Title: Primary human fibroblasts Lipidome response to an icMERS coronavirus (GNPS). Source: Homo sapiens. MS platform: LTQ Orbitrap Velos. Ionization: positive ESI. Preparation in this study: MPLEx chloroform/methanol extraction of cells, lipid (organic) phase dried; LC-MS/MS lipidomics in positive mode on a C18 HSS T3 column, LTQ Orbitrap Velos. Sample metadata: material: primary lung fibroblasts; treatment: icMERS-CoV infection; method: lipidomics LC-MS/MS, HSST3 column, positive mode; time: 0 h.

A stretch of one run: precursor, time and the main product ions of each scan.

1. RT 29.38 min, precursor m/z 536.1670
299.0620 100
281.0514 57
149.0450 50
415.0369 44
344.9766 21
359.0289 17
167.0555 16
223.0635 10
221.0843 9
341.0180 7
239.0950 6
326.9657 4
225.0432 4
503.1079 3
355.0700 2
147.0658 2

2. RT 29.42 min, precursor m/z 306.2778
288.3379 100
289.3158 96
260.3159 28
151.0895 26
95.0130 22
166.1747 20
263.2884 17
247.1505 16
121.0697 15
193.1625 13
271.1783 12
175.1863 12
164.1882 11
246.1060 11
126.1407 11
211.2449 10
178.1887 10
225.2422 8
184.9616 8
207.1642 8
109.1103 7
124.1092 7

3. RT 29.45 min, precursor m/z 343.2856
325.2903 100
231.1652 66
119.0283 20
283.2733 15
255.2648 9
299.2547 9
243.1009 7
287.3155 7
297.1995 7
326.2512 7
101.0786 6
269.3029 5
307.2616 5
311.2625 4
240.2261 4
183.1501 4
282.3430 3
229.2598 3
189.0984 3
217.1878 3
251.1978 3
227.2351 3

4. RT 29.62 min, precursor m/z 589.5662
571.5178 100
306.3481 41
572.6296 32
531.5038 31
502.5045 17
515.4257 15
529.4974 15
505.3307 14
458.5557 14
573.5799 13
283.2382 10
543.6425 10
530.5118 10
447.4387 10
325.1845 9
554.5378 9
343.3105 9
560.1207 8
513.4064 8
546.4077 8
575.2941 8
557.6544 7

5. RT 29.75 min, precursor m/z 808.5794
199.1691 100
227.2005 100
184.0733 14
111.0441 3
99.0440 2

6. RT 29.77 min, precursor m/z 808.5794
227.2422 100
199.1927 66
791.5649 60
749.6975 8
721.6982 7
459.3736 7
623.6459 5
184.0933 4
487.4590 3
503.4261 3
255.2738 3
331.3419 2

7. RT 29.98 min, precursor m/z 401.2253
345.1691 100
383.3680 22
311.3643 12
346.1788 8
312.3101 4
365.4487 4
355.3438 3
382.4044 3
341.2556 3
384.3662 3
301.2498 3
275.3100 2
343.3607 2

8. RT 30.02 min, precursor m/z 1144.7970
1127.7487 100
359.3021 19
255.2067 18
271.2533 8
1083.6641 7
513.5399 7
1114.3953 7
1013.2473 6
349.2006 6
447.2000 6
557.5876 6
901.7233 6
531.4119 6
689.5328 6
601.6630 5
1047.4977 5
287.1539 5
575.6472 5
883.4489 5
1003.8711 4
355.2031 4
375.2643 4

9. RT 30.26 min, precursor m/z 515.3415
459.2657 100
441.2553 32
403.2040 21
347.1402 5
385.1908 4
497.3181 3

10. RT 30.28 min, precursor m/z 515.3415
459.3495 100
441.3256 20
497.3755 20
457.4601 4
455.4253 4
498.3930 4
460.2666 3

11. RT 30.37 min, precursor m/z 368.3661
340.3988 100
350.3315 32
319.3345 7
351.3069 5
323.3642 5
327.1655 4
308.3046 4
326.3202 4
332.3420 3
295.2948 3
310.3019 2

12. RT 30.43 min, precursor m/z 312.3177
295.3157 100
294.3168 76
277.2812 46
276.2943 42
256.3122 4
241.2839 4
255.2397 4
227.2177 3
178.2278 3
150.1123 3
213.2437 3
165.1699 2
184.1795 2
228.2121 2
97.0720 2
185.1353 2
157.1654 2
254.2819 2
114.1432 2

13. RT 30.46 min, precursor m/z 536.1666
299.0620 100
281.0515 58
149.0450 50
415.0369 44
344.9767 21
359.0289 16
167.0556 15
223.0637 10
221.0844 10
341.0181 8
239.0950 7
326.9659 4
225.0429 4
503.1072 3
355.0704 2

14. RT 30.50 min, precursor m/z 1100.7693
227.1670 100
1083.8287 31
359.1887 12
1082.9097 8
271.2494 7
531.3838 6
857.6257 5
255.2916 5
487.2582 4
663.5751 3
403.3652 3
469.4738 2
575.4570 2
901.6578 2
619.4254 2

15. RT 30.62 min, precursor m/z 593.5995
284.3158 100
585.0881 42
575.4885 33
310.3356 15
533.6266 11
576.3871 10
510.5627 9
535.3884 9
477.4833 6
459.3654 6
549.7174 5
517.7549 5
309.2665 4
379.2886 4
285.2343 4
505.4297 4
313.2607 4
567.4214 3
489.4296 3
506.4962 3
509.2595 3
463.2246 3

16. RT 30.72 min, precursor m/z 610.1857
355.0701 100
285.0098 28
221.0843 26
299.0620 22
149.0450 16
239.0949 16
281.0513 13
400.9851 10
415.0368 9
418.9956 7
167.0556 5
344.9768 5
266.9987 3
311.2946 3
489.0560 3
373.0807 2
225.0429 2

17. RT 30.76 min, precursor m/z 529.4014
511.3637 100
512.4774 33
471.4814 24
473.4265 23
469.3392 21
444.4150 13
493.4604 13
497.4473 11
487.2807 11
341.2413 9
255.1309 9
441.3375 8
367.1760 8
494.3544 7
429.2027 7
398.4754 7
311.3118 7
485.5158 7
323.3401 7
476.4181 7
436.9954 7
467.3466 7

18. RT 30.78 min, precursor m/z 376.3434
359.2348 100
358.3110 46
341.2760 29
265.2244 9
312.1606 9
249.2380 7
313.2890 7
316.2987 6
331.2414 5
295.2176 5
317.3784 5
318.2275 4
302.2185 4
157.1398 4
342.8209 4
330.3221 4
238.2640 4
289.1564 4
301.1508 4
246.2462 3
222.2378 3
327.3019 3

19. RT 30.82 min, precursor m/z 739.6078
381.1849 100
629.4760 50
455.2225 41
381.2971 25
739.6037 21
285.2951 19
188.9621 18
437.2647 9
638.5960 8
519.2390 8
180.8802 7
656.1732 7
126.0085 7
233.1445 7
298.8053 7
190.0390 7
180.1476 7
448.1296 6
320.0899 6
174.1527 6

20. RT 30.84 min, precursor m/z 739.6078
703.6412 100
455.2935 25
721.6891 20
681.6353 11
722.6683 10
731.0795 8
679.6678 8
663.4252 7
641.6403 6
665.6482 6
549.4017 5
651.6046 5
381.4377 5
680.5977 4
705.7035 4
694.9835 3
615.5770 3
704.5872 3
723.9423 3
653.3838 3
419.3185 3
609.4751 3

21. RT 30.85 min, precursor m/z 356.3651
295.2998 100
338.3419 88
286.0100 32
310.3470 16
296.3318 15
287.0074 15
285.0104 14
310.3103 12
282.3165 11
100.0759 9
300.1684 8
268.2991 6
95.0856 5
123.1164 5
97.1014 4
267.9978 3
233.1514 3
230.7629 3
299.1319 3
338.1282 3
294.7724 3
300.3252 3

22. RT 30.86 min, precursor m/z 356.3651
338.3409 100
339.2533 31
310.3648 18
311.2510 9
296.3475 9
268.0969 8
300.3287 7
321.3196 6
267.1844 6
320.2991 5
298.3119 5
328.3116 4
326.2123 4
234.2506 4
269.0771 3
240.2263 3
314.2795 3
297.3322 2
227.1682 2
282.3064 2
325.3886 2
301.2411 2

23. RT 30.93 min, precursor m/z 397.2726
379.3433 100
323.3136 57
378.4297 55
337.1525 43
354.4175 35
341.3517 19
338.3190 19
351.3152 19
151.0057 18
380.2828 16
309.2655 15
339.3351 14
267.2175 12
166.2062 12
271.2965 11
95.1048 11
125.1627 10
152.1158 10
234.2352 10
97.1358 9
191.2259 9
141.1365 8

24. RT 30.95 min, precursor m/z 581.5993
298.3048 100
284.3517 16
563.4568 10
525.3602 6
564.5180 6
299.1629 3
521.4144 3
523.5029 2

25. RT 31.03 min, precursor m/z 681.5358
323.2590 100
397.2885 54
663.5943 12
324.1221 4
379.3336 3
415.3051 3
341.2027 2
398.3276 2

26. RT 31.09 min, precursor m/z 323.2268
305.2880 100
239.2360 15
277.3161 14
287.3372 12
235.2188 10
261.2171 10
306.3691 8
267.2147 8
281.2418 8
263.2465 8
265.2855 8
168.1804 7
165.1317 7
294.9000 7
123.1073 7
225.1740 6
221.2661 6
179.2143 6
249.1109 6
223.2808 6
185.1006 6
253.2236 6

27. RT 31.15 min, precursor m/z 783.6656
184.0733 100
146.9815 33
600.5020 15
578.5220 12
185.0773 10
724.4933 5
430.5026 5
137.0934 5
654.9596 4
358.4161 4
694.8253 4
599.4868 4
197.2109 4
331.6864 4
504.2471 4
108.0800 4
152.0523 4
159.8253 3
174.0658 3
116.1106 3

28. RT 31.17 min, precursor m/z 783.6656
724.6965 100
725.7203 58
765.7834 44
723.7092 26
747.7300 18
735.5420 18
600.6422 16
766.8483 15
499.3971 14
707.7552 13
739.7303 11
748.6456 11
207.9919 10
629.7001 10
765.1163 9
639.3918 8
745.7156 8
545.5717 8
751.6117 8
686.6934 8
577.5337 8
689.5592 8

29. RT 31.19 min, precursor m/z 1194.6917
1093.7784 100
1176.8966 74
707.7140 70
1165.0045 56
932.4402 56
1095.0404 55
641.2739 50
546.9270 43
1150.6483 42
1148.8198 42
597.5984 42
829.7769 40
1109.9387 38
868.6202 35
603.3099 35
910.9625 34
909.9595 32
1107.9327 30
1158.8118 29
872.4501 27
881.4558 24
952.0715 23

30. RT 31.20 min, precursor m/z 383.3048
383.3026 100
355.3764 25
341.2359 8
354.3745 7
323.2251 7
164.9002 2
232.0471 2
128.8631 2
123.0718 2
261.1306 1

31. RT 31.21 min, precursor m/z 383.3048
323.2499 100
365.2459 31
324.2936 18
366.4468 4
295.2206 4
347.2175 3
341.2798 2
309.3775 2
327.3009 2
325.3493 2

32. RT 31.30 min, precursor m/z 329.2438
311.2186 100
252.9074 97
255.1603 42
250.9463 30
273.3058 24
299.3174 22
283.2110 19
269.2411 18
297.3422 14
293.2301 14
183.1259 12
271.2100 11
197.2076 11
247.1698 11
187.1000 11
241.1523 11
301.1815 9
312.1711 9
268.2650 8
203.1505 7
177.0729 7
245.2768 7

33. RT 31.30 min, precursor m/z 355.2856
299.1641 100
233.1535 64
285.0095 33
177.0909 12
149.0597 8
324.3261 6
312.3254 5
266.9983 5
95.0858 5
296.3297 4
109.1012 4
97.1010 3
313.3287 2
209.0776 2
337.1253 2
111.1169 2
155.1425 2
337.3303 2

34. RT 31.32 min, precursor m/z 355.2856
243.1436 100
337.2661 78
299.1782 76
130.9633 35
233.1451 23
113.0278 16
295.2590 15
267.1595 14
296.3127 11
309.3082 11
338.3579 10
281.2994 9
297.1544 8
319.3617 8
242.3037 8
300.2415 7
225.2052 7
327.2633 6
293.2157 6
336.3015 6
310.2713 6
312.3553 5

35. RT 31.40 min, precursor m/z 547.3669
529.4748 100
530.4276 65
515.4985 29
487.4016 18
528.6846 16
489.4171 15
459.3802 10
484.5473 10
473.3447 10
503.4460 9
539.1126 7
471.3537 6
501.5935 5
433.4272 5
462.3861 5
518.6710 5
488.4897 5
475.2935 4
263.0550 4
442.2363 4
538.4675 4
341.1863 4

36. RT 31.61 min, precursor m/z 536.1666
299.0619 100
149.0449 60
281.0513 55
344.9764 32
167.0555 19
415.0367 18
359.0287 14
221.0842 10
223.0635 9
225.0429 8
239.0948 7
341.0182 7
326.9657 7
355.0700 3
147.0658 2
283.0305 2

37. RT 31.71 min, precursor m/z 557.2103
540.0852 100
538.8719 11
339.9778 11
183.0916 9
371.1991 2
497.3377 2

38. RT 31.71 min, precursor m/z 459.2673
403.2034 100
347.1408 42
459.2642 10
247.1061 10
246.1026 8
291.0778 7
248.1124 2

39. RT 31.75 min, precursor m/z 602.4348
584.3735 100
515.5349 93
585.5641 69
544.6276 18
542.4458 16
546.4807 16
526.6395 11
516.5347 8
432.2221 7
517.4603 7
567.5339 7
468.2937 6
539.5281 6
459.3683 6
593.8879 6
559.4005 5
558.2835 5
525.6017 5
452.7244 5
429.4366 5
355.3541 4
504.4711 4

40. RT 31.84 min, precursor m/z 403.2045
347.1922 100
385.3866 15
329.2632 7
348.0101 4
386.3871 3
291.2111 3
384.4431 2

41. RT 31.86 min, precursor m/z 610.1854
355.0700 100
285.0097 28
221.0842 24
299.0618 23
239.0948 17
149.0449 16
281.0513 12
415.0364 10
400.9848 10
418.9956 8
167.0555 5
344.9766 5
225.0431 3
266.9988 3
373.0803 2

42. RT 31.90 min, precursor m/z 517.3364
461.2729 100
405.2097 98
404.2069 58
517.3358 31
460.2696 25
227.2005 24
403.2037 9
348.1439 7
349.1464 7
310.2829 2

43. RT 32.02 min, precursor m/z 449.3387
431.4662 100
391.4062 24
389.3446 24
413.4845 18
432.4768 12
433.2914 10
403.4545 9
361.3891 7
375.4586 7
352.4347 5
417.4205 5
404.4860 4
393.4473 4
333.3397 3
337.3406 3
323.3116 3
373.4312 3
364.4253 3
376.4299 3
349.3141 3
377.3956 3
285.2868 2

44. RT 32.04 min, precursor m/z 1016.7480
227.1331 100
359.2241 14
999.8188 13
255.1596 12
271.2699 8
998.8654 6
931.7020 2
228.2093 2

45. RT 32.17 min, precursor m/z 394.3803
376.3703 100
377.3053 60
282.2640 33
336.1942 31
281.2493 26
151.0894 21
150.0823 17
149.0336 14
338.2531 11
359.3656 11
358.4123 8
152.0102 8
114.0887 7
350.1499 7
280.2999 7
309.2294 6
307.3120 6
222.2450 5
264.1588 5
263.0921 4
123.1265 4
234.0360 4

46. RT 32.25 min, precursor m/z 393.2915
281.1373 100
280.1575 68
149.0165 61
150.0012 55
375.3528 51
150.9751 36
113.1409 29
335.3843 25
262.1365 18
114.0916 17
263.2235 17
279.2104 17
169.0292 13
166.9720 11
168.0308 11
376.3204 10
71.0693 10
261.2117 9
357.3775 7
333.1862 5
374.3978 4
351.4177 4

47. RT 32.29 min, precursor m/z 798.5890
798.5826 100
780.6971 69
739.5865 48
713.8054 38
711.6862 30
613.6830 29
738.6620 28
184.1368 27
591.7188 26
700.7235 25
208.0749 20
763.7676 18
740.8085 18
657.6799 18
607.6472 15
618.8170 14
674.6388 14
590.7321 13
686.8135 12
698.3549 12
754.1588 12
640.5107 11

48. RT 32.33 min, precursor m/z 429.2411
341.0588 100
318.9563 91
411.3977 28
208.9647 10
410.4745 9
412.2981 5
359.0547 5
369.2582 4
393.3577 4
319.7293 4
397.2473 3
311.3809 3
371.2375 3
270.2470 3
331.2851 2
373.3462 2
317.3952 2
394.4174 2
383.4594 2
297.3350 2
345.4038 2
271.3290 2

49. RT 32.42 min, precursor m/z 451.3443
433.4052 100
392.3587 26
391.3730 15
434.4230 9
415.4167 7
375.4173 5
393.2675 5
377.4652 5
404.6723 4
423.4352 3
151.1529 3
165.2000 3
283.3521 3
365.6900 3
261.2592 2
394.4171 2
329.2011 2
395.2433 2
229.1177 2
389.4510 2
269.1581 2
363.3931 2

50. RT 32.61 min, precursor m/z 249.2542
132.0834 100
118.1261 27
231.2173 11
132.8806 3
203.1145 3
161.1902 2
232.0942 2

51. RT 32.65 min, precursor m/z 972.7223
227.1700 100
955.7999 12
359.2234 8
271.2090 7
228.1025 6
315.1570 2
954.8534 2
956.7976 2
729.6133 2
403.2357 2

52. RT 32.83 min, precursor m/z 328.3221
298.3604 100
310.3309 62
240.2346 12
254.2687 9
311.2701 8
226.1893 7
72.0877 6
270.3042 5
212.2694 5
268.2290 4
184.2296 3
267.2671 2
299.2395 2

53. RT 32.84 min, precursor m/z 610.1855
355.0703 100
285.0099 28
221.0844 25
299.0620 21
239.0950 17
149.0450 17
281.0514 12
400.9851 11
415.0369 10
418.9958 8
167.0555 6
344.9764 5
266.9990 3
225.0430 2
489.0564 2

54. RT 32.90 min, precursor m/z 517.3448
461.3677 100
499.4484 16
443.3476 14
405.2980 6
474.4406 6
387.2661 3
462.1390 3
457.3881 2
500.3663 2

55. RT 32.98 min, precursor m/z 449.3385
431.3962 100
389.3389 29
432.4177 17
433.2136 12
413.3793 10
391.3801 9
123.1354 7
403.4001 7
375.2656 7
309.2835 5
404.6925 5
279.2506 5
361.1220 5
376.3482 4
229.1676 4
390.2534 4
417.4756 4
364.2780 4
393.3640 3
345.3783 3
335.4158 3
235.2144 3

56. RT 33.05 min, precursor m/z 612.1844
357.0675 100
355.0698 59
356.0704 35
221.0842 26
285.0095 25
149.0448 22
239.0948 21
299.0615 19
287.0067 18
301.0589 13
417.0348 12
402.9825 12
281.0508 11
286.0100 10
223.0802 9
241.0908 9
300.0625 9
420.9931 8
283.0482 8
167.0554 7
222.0847 7
104.1072 6

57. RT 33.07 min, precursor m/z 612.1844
357.0873 100
355.0918 61
356.0971 38
595.3767 11
579.2152 10
594.5236 9
281.1174 6
373.1693 5
283.0308 5
593.7205 4
357.9630 4
221.1179 3
372.1454 3
371.2890 2
552.3171 2
417.1954 2
577.5183 2

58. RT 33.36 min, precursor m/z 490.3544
473.3862 100
472.4423 33
455.3237 23
329.1466 15
151.1986 5
454.4810 3
431.4356 3
405.3123 3
434.4434 2
481.6691 2
484.9871 2
430.4050 2

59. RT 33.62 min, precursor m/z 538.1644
301.0588 100
104.1071 94
299.0618 90
149.0449 89
417.0346 67
283.0483 58
281.0511 49
300.0624 41
346.9742 33
167.0555 25
361.0261 24
151.0414 24
282.0517 23
184.0735 23
344.9761 17
167.9798 15
477.2717 13
416.0367 11
150.0439 11
223.0649 11
343.0154 11
415.0370 9

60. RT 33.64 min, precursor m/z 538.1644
521.1428 100
505.2116 33
283.0771 10
281.0538 7
282.0974 3
519.7011 3
477.3585 3
